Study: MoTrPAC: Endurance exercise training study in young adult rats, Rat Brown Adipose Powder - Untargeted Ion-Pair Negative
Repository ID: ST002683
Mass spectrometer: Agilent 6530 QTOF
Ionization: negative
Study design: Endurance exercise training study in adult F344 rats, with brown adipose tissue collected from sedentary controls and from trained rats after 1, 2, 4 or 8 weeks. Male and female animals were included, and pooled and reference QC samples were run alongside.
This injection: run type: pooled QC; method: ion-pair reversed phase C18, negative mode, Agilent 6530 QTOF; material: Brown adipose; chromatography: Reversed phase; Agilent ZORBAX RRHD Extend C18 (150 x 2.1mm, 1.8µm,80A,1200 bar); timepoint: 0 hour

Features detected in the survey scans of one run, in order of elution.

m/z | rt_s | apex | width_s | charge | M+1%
448.938 | 450 | 2.3e3 | 9 | - | -
552.062 | 450 | 2.1e3 | 8 | - | -
453.009 | 450 | 2.1e3 | 15 | - | -
313.990 | 451 | 9.7e3 | 9 | 1 | 14
490.987 | 451 | 8.6e3 | 9 | - | -
393.018 | 451 | 7.2e3 | 9 | - | -
408.985 | 451 | 6.8e3 | 11 | - | -
497.003 | 451 | 6.3e3 | 9 | - | -
332.998 | 451 | 5.2e3 | 9 | - | -
115.921 | 451 | 4.8e3 | 28 | - | -
502.996 | 451 | 4.7e3 | 6 | - | -
355.041 | 451 | 4.5e3 | 10 | - | -
348.971 | 451 | 4.2e3 | 8 | - | -
328.938 | 451 | 3.8e3 | 8 | - | -
261.030 | 451 | 2.9e3 | 22 | - | -
103.041 | 451 | 2.8e3 | 19 | - | -
343.032 | 451 | 2.7e3 | 20 | - | -
395.993 | 451 | 2.6e3 | 6 | - | -
185.044 | 451 | 2.3e3 | 15 | - | -
330.953 | 451 | 2.3e3 | 7 | - | -
394.962 | 451 | 2.3e3 | 14 | - | -
326.986 | 451 | 2.2e3 | 15 | - | -
536.936 | 451 | 2.1e3 | 6 | - | -
535.009 | 451 | 2.1e3 | 16 | - | -
415.001 | 452 | 8.8e3 | 9 | 1 | 16
276.942 | 452 | 6.0e3 | 19 | - | -
236.949 | 452 | 5.3e3 | 8 | - | -
350.109 | 452 | 5.0e3 | 5 | - | -
579.000 | 452 | 4.1e3 | 10 | - | -
254.966 | 452 | 4.0e3 | 8 | - | -
99.926 | 452 | 3.4e3 | 26 | - | -
211.002 | 452 | 3.3e3 | 8 | - | -
302.989 | 452 | 3.1e3 | 11 | - | -
382.946 | 452 | 3.0e3 | 8 | - | -
466.183 | 452 | 2.9e3 | 8 | - | -
368.930 | 452 | 2.8e3 | 10 | - | -
654.991 | 452 | 2.8e3 | 11 | - | -
565.991 | 452 | 2.6e3 | 8 | - | -
200.956 | 452 | 2.5e3 | 9 | - | -
600.969 | 452 | 2.4e3 | 7 | - | -
437.042 | 452 | 2.3e3 | 9 | - | -
493.962 | 452 | 2.3e3 | 13 | - | -
584.994 | 452 | 2.2e3 | 8 | - | -
566.977 | 452 | 2.1e3 | 22 | - | -
177.041 | 452 | 2.1e3 | 5 | - | -
709.128 | 453 | 9.8e3 | 6 | 1 | 29
572.990 | 453 | 5.4e3 | 12 | - | -
282.958 | 453 | 3.7e3 | 24 | - | -
242.966 | 453 | 2.9e3 | 12 | - | -
417.977 | 453 | 2.3e3 | 7 | - | -
346.057 | 453 | 2.1e3 | 23 | - | -
429.119 | 454 | 3.2e3 | 5 | - | -
882.160 | 454 | 3.0e3 | 5 | 1 | 36
512.967 | 454 | 2.5e3 | 10 | - | -
215.186 | 455 | 3.2e3 | 13 | - | -
524.974 | 455 | 2.4e3 | 17 | - | -
499.984 | 455 | 2.2e3 | 27 | - | -
59.015 | 456 | 1.0e4 | 49 | - | -
743.110 | 456 | 2.6e3 | 9 | - | -
258.991 | 456 | 2.3e3 | 13 | - | -
442.970 | 457 | 2.7e3 | 12 | - | -
387.026 | 458 | 8.2e3 | 14 | - | -
132.925 | 458 | 7.8e3 | 27 | - | -
390.002 | 458 | 2.3e3 | 33 | - | -
465.990 | 458 | 2.3e3 | 26 | - | -
527.012 | 458 | 2.2e3 | 17 | - | -
454.174 | 459 | 4.6e3 | 15 | 1 | 26
176.990 | 459 | 3.8e3 | 14 | - | -
223.020 | 459 | 3.3e3 | 14 | - | -
546.991 | 459 | 2.4e3 | 12 | - | -
390.144 | 460 | 4.6e3 | 21 | - | -
469.029 | 460 | 3.8e3 | 27 | - | -
378.188 | 460 | 3.8e3 | 15 | - | -
511.017 | 460 | 3.3e3 | 30 | - | -
394.029 | 460 | 3.0e3 | 13 | - | -
218.008 | 460 | 2.9e3 | 34 | - | -
545.015 | 460 | 2.8e3 | 32 | - | -
562.985 | 460 | 2.5e3 | 25 | - | -
558.965 | 460 | 2.4e3 | 21 | - | -
133.992 | 460 | 2.4e3 | 5 | - | -
398.982 | 461 | 8.8e3 | 29 | 1 | 17
306.051 | 461 | 7.8e3 | 5 | - | -
480.985 | 461 | 5.8e3 | 10 | 1 | 33
374.993 | 461 | 5.7e3 | 36 | - | -
540.972 | 461 | 3.3e3 | 15 | - | -
507.977 | 461 | 3.2e3 | 20 | - | -
472.147 | 461 | 2.9e3 | 22 | - | -
382.992 | 461 | 2.3e3 | 10 | - | -
484.981 | 461 | 2.2e3 | 27 | - | -
467.022 | 461 | 2.2e3 | 12 | - | -
482.997 | 462 | 4.2e3 | 4 | - | -
522.971 | 462 | 3.8e3 | 13 | - | -
556.973 | 462 | 3.2e3 | 15 | - | -
343.969 | 462 | 3.1e3 | 19 | - | -
299.159 | 462 | 2.5e3 | 21 | - | -
119.036 | 462 | 2.3e3 | 28 | - | -
442.976 | 462 | 2.2e3 | 9 | - | -
300.010 | 462 | 2.2e3 | 18 | - | -
215.923 | 462 | 2.2e3 | 17 | - | -
702.101 | 462 | 2.1e3 | 4 | - | -
305.025 | 463 | 9.5e3 | 17 | - | -
407.019 | 463 | 6.3e3 | 7 | - | -
296.185 | 463 | 6.0e3 | 22 | 1 | 25
372.171 | 463 | 5.6e3 | 22 | - | -
587.004 | 463 | 4.6e3 | 15 | - | -
489.023 | 463 | 4.4e3 | 6 | - | -
409.996 | 463 | 4.2e3 | 11 | - | -
347.012 | 463 | 3.6e3 | 15 | - | -
731.110 | 463 | 3.2e3 | 5 | - | -
357.085 | 463 | 2.7e3 | 7 | - | -
822.137 | 463 | 2.3e3 | 5 | - | -
511.228 | 463 | 2.1e3 | 5 | - | -
425.025 | 463 | 2.1e3 | 13 | - | -
366.027 | 464 | 7.6e3 | 13 | - | -
372.047 | 464 | 7.2e3 | 14 | - | -
335.104 | 464 | 6.8e3 | 6 | - | -
409.992 | 464 | 3.2e3 | 8 | - | -
518.954 | 464 | 2.7e3 | 12 | - | -
604.975 | 464 | 2.3e3 | 6 | - | -
564.993 | 464 | 2.2e3 | 10 | - | -
173.014 | 464 | 2.1e3 | 35 | - | -
341.023 | 465 | 7.5e3 | 12 | - | -
388.012 | 465 | 3.8e3 | 11 | - | -
483.964 | 465 | 2.1e3 | 18 | - | -
602.996 | 465 | 2.0e3 | 5 | - | -
344.000 | 466 | 7.5e3 | 7 | - | -
363.008 | 466 | 4.8e3 | 13 | - | -
425.974 | 466 | 4.7e3 | 18 | - | -
319.023 | 466 | 4.6e3 | 4 | - | -
438.991 | 466 | 3.5e3 | 15 | - | -
445.010 | 466 | 2.9e3 | 17 | - | -
356.993 | 466 | 2.4e3 | 11 | - | -
319.955 | 466 | 2.2e3 | 9 | - | -
519.051 | 466 | 2.1e3 | 8 | - | -
222.955 | 466 | 2.0e3 | 3 | - | -
234.044 | 467 | 8.0e3 | 6 | - | -
237.951 | 467 | 2.5e3 | 20 | - | -
401.956 | 467 | 2.4e3 | 15 | - | -
383.985 | 468 | 2.8e3 | 20 | - | -
465.987 | 469 | 2.4e3 | 8 | - | -
82.955 | 470 | 2.9e3 | 4 | - | -
428.973 | 471 | 2.6e3 | 3 | - | -
583.058 | 472 | 8.6e3 | 7 | 1 | 20
302.004 | 472 | 3.4e3 | 7 | - | -
527.960 | 472 | 3.0e3 | 8 | - | -
696.083 | 472 | 2.9e3 | 8 | 1 | 26
188.018 | 472 | 2.6e3 | 6 | - | -
509.017 | 472 | 2.6e3 | 8 | 1 | 32
929.076 | 472 | 2.1e3 | 6 | 1 | 40
429.989 | 473 | 9.9e3 | 8 | 1 | 20
423.970 | 473 | 9.7e3 | 8 | - | -
502.999 | 473 | 7.5e3 | 8 | - | -
691.029 | 473 | 5.4e3 | 6 | 1 | 28
471.039 | 473 | 5.3e3 | 6 | - | -
1031.030 | 473 | 5.2e3 | 6 | 1 | 31
280.023 | 473 | 4.6e3 | 7 | - | -
96.970 | 473 | 4.4e3 | 8 | - | -
78.960 | 473 | 4.3e3 | 8 | - | -
553.046 | 473 | 4.3e3 | 7 | - | -
481.017 | 473 | 4.1e3 | 7 | - | -
690.062 | 473 | 3.7e3 | 7 | - | -
769.990 | 473 | 3.5e3 | 7 | 1 | 37
465.022 | 473 | 3.3e3 | 7 | - | -
505.976 | 473 | 3.3e3 | 8 | 1 | 33
482.995 | 473 | 3.1e3 | 6 | - | -
442.986 | 473 | 2.9e3 | 8 | - | -
483.993 | 473 | 2.9e3 | 7 | - | -
842.055 | 473 | 2.7e3 | 5 | - | -
388.082 | 473 | 2.6e3 | 7 | - | -
520.974 | 473 | 2.4e3 | 7 | - | -
1020.117 | 473 | 2.1e3 | 5 | - | -
495.041 | 473 | 2.0e3 | 7 | - | -
427.014 | 474 | 9.1e3 | 8 | 1 | 21
1009.048 | 474 | 7.3e3 | 6 | 1 | 35
748.006 | 474 | 6.7e3 | 7 | 1 | 35
438.970 | 474 | 5.8e3 | 7 | 1 | 19
762.118 | 474 | 5.2e3 | 7 | 1 | 37
1100.040 | 474 | 4.4e3 | 7 | 1 | 35
441.946 | 474 | 4.3e3 | 7 | - | -
685.016 | 474 | 3.8e3 | 6 | 1 | 28
1094.024 | 474 | 3.8e3 | 6 | 1 | 46
1086.153 | 474 | 3.8e3 | 6 | 1 | 43
745.031 | 474 | 3.7e3 | 6 | 1 | 27
832.985 | 474 | 3.5e3 | 7 | 1 | 33
767.022 | 474 | 3.1e3 | 6 | 1 | 34
211.001 | 474 | 3.0e3 | 6 | - | -
661.082 | 474 | 2.8e3 | 4 | - | -
508.950 | 474 | 2.8e3 | 9 | - | -
1004.072 | 474 | 2.7e3 | 5 | 2 | 79
524.982 | 474 | 2.7e3 | 9 | 1 | 36
768.972 | 474 | 2.4e3 | 6 | - | -
523.949 | 474 | 2.3e3 | 8 | - | -
526.925 | 474 | 2.2e3 | 7 | - | -
424.966 | 474 | 2.2e3 | 4 | - | -
486.967 | 475 | 6.6e3 | 8 | 1 | 16
1116.005 | 475 | 2.8e3 | 7 | - | -
789.004 | 475 | 2.6e3 | 7 | - | -
706.995 | 475 | 2.4e3 | 7 | - | -
504.940 | 475 | 2.3e3 | 10 | - | -
161.914 | 475 | 2.0e3 | 11 | - | -
492.984 | 476 | 9.1e3 | 8 | - | -
721.126 | 476 | 2.1e3 | 5 | - | -
577.961 | 477 | 2.5e3 | 8 | - | -
571.944 | 477 | 2.3e3 | 8 | - | -
486.929 | 479 | 2.4e3 | 7 | - | -
1056.041 | 480 | 3.3e3 | 4 | 1 | 53
1102.030 | 481 | 9.6e3 | 6 | 1 | 43
446.934 | 481 | 7.8e3 | 6 | - | -
1087.019 | 481 | 4.4e3 | 5 | - | -
801.990 | 481 | 4.1e3 | 6 | - | -
795.974 | 481 | 3.7e3 | 6 | - | -
817.989 | 481 | 2.7e3 | 5 | 1 | 35
450.993 | 481 | 2.5e3 | 6 | - | -
510.942 | 481 | 2.3e3 | 8 | - | -
739.001 | 481 | 2.0e3 | 5 | 1 | 35
1088.087 | 482 | 1.0e4 | 6 | 1 | 36
979.947 | 482 | 8.3e3 | 8 | 1 | 43
368.996 | 482 | 8.0e3 | 6 | - | -
1117.040 | 482 | 7.9e3 | 6 | 1 | 61
816.999 | 482 | 7.4e3 | 6 | - | -
444.981 | 482 | 5.6e3 | 6 | 1 | 19
810.983 | 482 | 5.2e3 | 6 | 1 | 30
461.943 | 482 | 4.6e3 | 6 | - | -
447.950 | 482 | 3.7e3 | 6 | - | -
516.959 | 482 | 3.0e3 | 6 | - | -
1111.050 | 482 | 3.0e3 | 6 | 1 | 50
453.968 | 482 | 2.9e3 | 6 | - | -
407.014 | 482 | 2.9e3 | 6 | - | -
902.553 | 482 | 2.7e3 | 5 | - | -
1065.573 | 482 | 2.7e3 | 4 | - | -
1132.048 | 482 | 2.7e3 | 5 | - | -
234.959 | 482 | 2.6e3 | 6 | - | -
607.026 | 482 | 2.6e3 | 6 | 1 | 27
825.992 | 482 | 2.4e3 | 6 | - | -
1069.060 | 482 | 2.3e3 | 4 | 2 | 70
1084.065 | 482 | 2.2e3 | 6 | 2 | 90
1076.564 | 482 | 2.0e3 | 5 | 2 | 115
384.005 | 483 | 1.1e4 | 6 | 1 | 16
1110.069 | 483 | 6.2e3 | 6 | - | -
459.987 | 483 | 3.6e3 | 6 | 1 | 24
462.962 | 483 | 3.5e3 | 6 | - | -
59.010 | 483 | 2.9e3 | 6 | - | -
78.954 | 483 | 2.5e3 | 6 | - | -
832.971 | 483 | 2.3e3 | 5 | - | -
754.006 | 483 | 2.2e3 | 6 | - | -
214.167 | 484 | 4.6e3 | 6 | 1 | 21
832.009 | 484 | 3.8e3 | 6 | - | -
380.982 | 484 | 2.9e3 | 6 | - | -
531.969 | 484 | 2.5e3 | 6 | 1 | 27
525.951 | 484 | 2.2e3 | 8 | - | -
222.952 | 489 | 3.1e3 | 23 | - | -
141.017 | 489 | 3.0e3 | 23 | - | -
234.976 | 489 | 2.8e3 | 23 | - | -
217.003 | 491 | 7.6e3 | 24 | - | -
456.157 | 491 | 2.4e3 | 6 | - | -
463.011 | 491 | 2.3e3 | 20 | - | -
219.978 | 492 | 4.6e3 | 23 | - | -
143.992 | 492 | 3.1e3 | 23 | - | -
299.006 | 493 | 3.7e3 | 23 | 1 | 19
161.914 | 493 | 3.7e3 | 24 | - | -
381.009 | 494 | 3.1e3 | 24 | - | -
225.927 | 495 | 4.9e3 | 22 | - | -
243.900 | 499 | 2.4e3 | 22 | - | -
356.103 | 500 | 1.1e4 | 6 | 1 | 20
296.083 | 500 | 6.2e3 | 6 | 1 | 26
359.079 | 500 | 4.5e3 | 7 | 1 | 21
388.009 | 500 | 2.1e3 | 9 | - | -
366.027 | 501 | 5.4e3 | 9 | - | -
358.198 | 501 | 2.2e3 | 13 | - | -
372.047 | 502 | 4.8e3 | 10 | 1 | 12
859.218 | 506 | 5.1e3 | 7 | 1 | 38
116.929 | 506 | 2.8e3 | 16 | - | -
124.984 | 507 | 2.1e3 | 23 | - | -
450.041 | 510 | 5.7e3 | 10 | - | -
461.997 | 510 | 5.5e3 | 10 | 1 | 25
1077.181 | 511 | 7.9e3 | 7 | - | -
504.045 | 511 | 7.9e3 | 10 | - | -
793.046 | 511 | 6.8e3 | 8 | - | -
360.073 | 511 | 6.0e3 | 7 | - | -
730.120 | 511 | 5.2e3 | 8 | - | -
509.994 | 511 | 4.9e3 | 13 | - | -
507.020 | 511 | 4.1e3 | 10 | - | -
737.083 | 511 | 3.9e3 | 9 | - | -
813.073 | 511 | 3.8e3 | 11 | - | -
1073.155 | 511 | 3.7e3 | 7 | 2 | 101
1100.120 | 511 | 3.3e3 | 9 | - | -
731.080 | 511 | 3.2e3 | 8 | - | -
888.633 | 511 | 2.9e3 | 7 | 2 | 75
899.624 | 511 | 2.7e3 | 7 | 2 | 71
211.003 | 511 | 2.4e3 | 8 | - | -
896.617 | 511 | 2.4e3 | 7 | 2 | 77
749.039 | 511 | 2.1e3 | 7 | - | -
61.114 | 511 | 2.0e3 | 4 | - | -
444.029 | 512 | 1.0e4 | 10 | 1 | 24
794.059 | 512 | 9.6e3 | 10 | 1 | 31
78.960 | 512 | 7.3e3 | 7 | - | -
1062.666 | 512 | 7.1e3 | 6 | 1 | 28
791.087 | 512 | 6.6e3 | 8 | 1 | 28
1054.198 | 512 | 5.6e3 | 6 | - | -
443.987 | 512 | 5.1e3 | 7 | - | -
1096.103 | 512 | 4.4e3 | 8 | 1 | 48
1059.157 | 512 | 4.3e3 | 6 | 2 | 72
59.960 | 512 | 3.8e3 | 4 | - | -
885.625 | 512 | 3.8e3 | 7 | 2 | 59
211.000 | 512 | 3.7e3 | 6 | - | -
1140.106 | 512 | 3.3e3 | 7 | 1 | 75
96.970 | 512 | 3.3e3 | 7 | - | -
580.186 | 512 | 3.3e3 | 5 | - | -
710.142 | 512 | 3.1e3 | 7 | - | -
1070.156 | 512 | 3.1e3 | 6 | 2 | 119
1099.160 | 512 | 2.5e3 | 8 | - | -
63.455 | 512 | 2.4e3 | 5 | - | -
499.990 | 512 | 2.3e3 | 8 | - | -
59.881 | 512 | 2.2e3 | 4 | - | -
61.697 | 512 | 2.2e3 | 5 | - | -
61.617 | 512 | 2.1e3 | 4 | - | -
1160.140 | 512 | 2.0e3 | 7 | 1 | 48
459.196 | 513 | 4.1e3 | 4 | - | -
815.028 | 513 | 3.8e3 | 9 | - | -
670.093 | 513 | 3.7e3 | 11 | 1 | 35
672.126 | 513 | 3.3e3 | 5 | - | -
666.110 | 513 | 2.9e3 | 5 | - | -
376.094 | 513 | 2.7e3 | 5 | - | -
1162.088 | 513 | 2.5e3 | 9 | - | -
663.135 | 513 | 2.5e3 | 5 | - | -
316.073 | 513 | 2.4e3 | 7 | - | -
368.038 | 514 | 7.0e3 | 10 | - | -
672.169 | 514 | 6.6e3 | 6 | 1 | 38
300.107 | 514 | 6.3e3 | 7 | 1 | 17
433.038 | 514 | 2.7e3 | 11 | - | -
1081.640 | 514 | 2.6e3 | 7 | 2 | 68
729.111 | 514 | 2.4e3 | 10 | - | -
88.041 | 514 | 2.2e3 | 4 | - | -
146.084 | 514 | 2.1e3 | 8 | - | -
510.061 | 515 | 6.5e3 | 11 | - | -
513.036 | 515 | 5.1e3 | 12 | - | -
1163.103 | 515 | 4.9e3 | 9 | 1 | 42
1169.124 | 515 | 3.9e3 | 11 | 1 | 56
526.028 | 515 | 3.5e3 | 12 | - | -
529.003 | 515 | 3.0e3 | 11 | - | -
532.044 | 515 | 2.4e3 | 12 | - | -
453.016 | 515 | 2.4e3 | 12 | - | -
464.973 | 515 | 2.3e3 | 12 | - | -
438.127 | 515 | 2.0e3 | 5 | - | -
816.043 | 516 | 2.8e3 | 11 | 1 | 41
516.011 | 517 | 1.1e4 | 16 | - | -
885.056 | 517 | 4.9e3 | 7 | 1 | 27
879.039 | 517 | 2.7e3 | 13 | - | -
1011.310 | 517 | 2.7e3 | 10 | 1 | 59
130.944 | 518 | 4.2e3 | 49 | - | -
606.086 | 518 | 3.7e3 | 17 | 1 | 38
600.989 | 519 | 3.6e3 | 16 | - | -
594.972 | 519 | 2.5e3 | 15 | - | -
685.966 | 520 | 2.3e3 | 10 | - | -
381.010 | 521 | 2.3e3 | 24 | - | -
259.022 | 522 | 2.0e3 | 12 | - | -
786.198 | 523 | 3.5e3 | 6 | 1 | 44
362.051 | 524 | 2.7e3 | 22 | - | -
217.003 | 525 | 5.9e3 | 25 | - | -
379.048 | 527 | 2.5e3 | 6 | - | -
330.061 | 527 | 2.1e3 | 5 | - | -
161.914 | 528 | 3.8e3 | 24 | - | -
219.978 | 528 | 3.2e3 | 23 | - | -
143.992 | 528 | 2.5e3 | 23 | - | -
225.927 | 531 | 4.3e3 | 22 | - | -
299.006 | 531 | 3.1e3 | 25 | - | -
243.899 | 531 | 2.0e3 | 18 | - | -
222.952 | 534 | 2.4e3 | 20 | - | -
280.159 | 536 | 3.2e3 | 17 | - | -
245.034 | 538 | 2.3e3 | 10 | - | -
328.045 | 540 | 8.1e3 | 6 | - | -
602.090 | 540 | 7.5e3 | 5 | 1 | 38
582.191 | 540 | 5.5e3 | 5 | - | -
956.182 | 540 | 2.3e3 | 6 | 1 | 52
940.197 | 541 | 6.0e3 | 4 | 1 | 29
980.189 | 541 | 5.3e3 | 10 | 1 | 48
962.182 | 541 | 2.8e3 | 4 | - | -
734.068 | 541 | 2.7e3 | 10 | - | -
1002.174 | 541 | 2.6e3 | 9 | 1 | 52
718.149 | 542 | 3.5e3 | 7 | 1 | 63
457.053 | 542 | 2.4e3 | 6 | - | -
652.172 | 543 | 3.6e3 | 7 | 1 | 33
1069.205 | 543 | 3.3e3 | 7 | 1 | 51
651.093 | 543 | 2.5e3 | 10 | - | -
711.070 | 544 | 1.1e4 | 7 | 1 | 43
928.215 | 544 | 2.7e3 | 5 | 1 | 56
482.101 | 544 | 2.6e3 | 6 | - | -
671.074 | 544 | 2.3e3 | 10 | 1 | 48
667.065 | 545 | 4.9e3 | 8 | 1 | 36
656.111 | 545 | 4.3e3 | 10 | 1 | 59
636.128 | 545 | 4.1e3 | 9 | 1 | 30
650.097 | 545 | 3.6e3 | 9 | - | -
733.052 | 545 | 2.1e3 | 10 | - | -
779.219 | 546 | 5.7e3 | 5 | 1 | 29
740.089 | 546 | 3.5e3 | 10 | - | -
844.359 | 546 | 2.6e3 | 9 | 1 | 57
1166.276 | 547 | 4.9e3 | 6 | 1 | 47
395.089 | 547 | 3.4e3 | 7 | 1 | 35
1188.259 | 547 | 3.1e3 | 5 | 1 | 48
445.072 | 547 | 3.0e3 | 4 | - | -
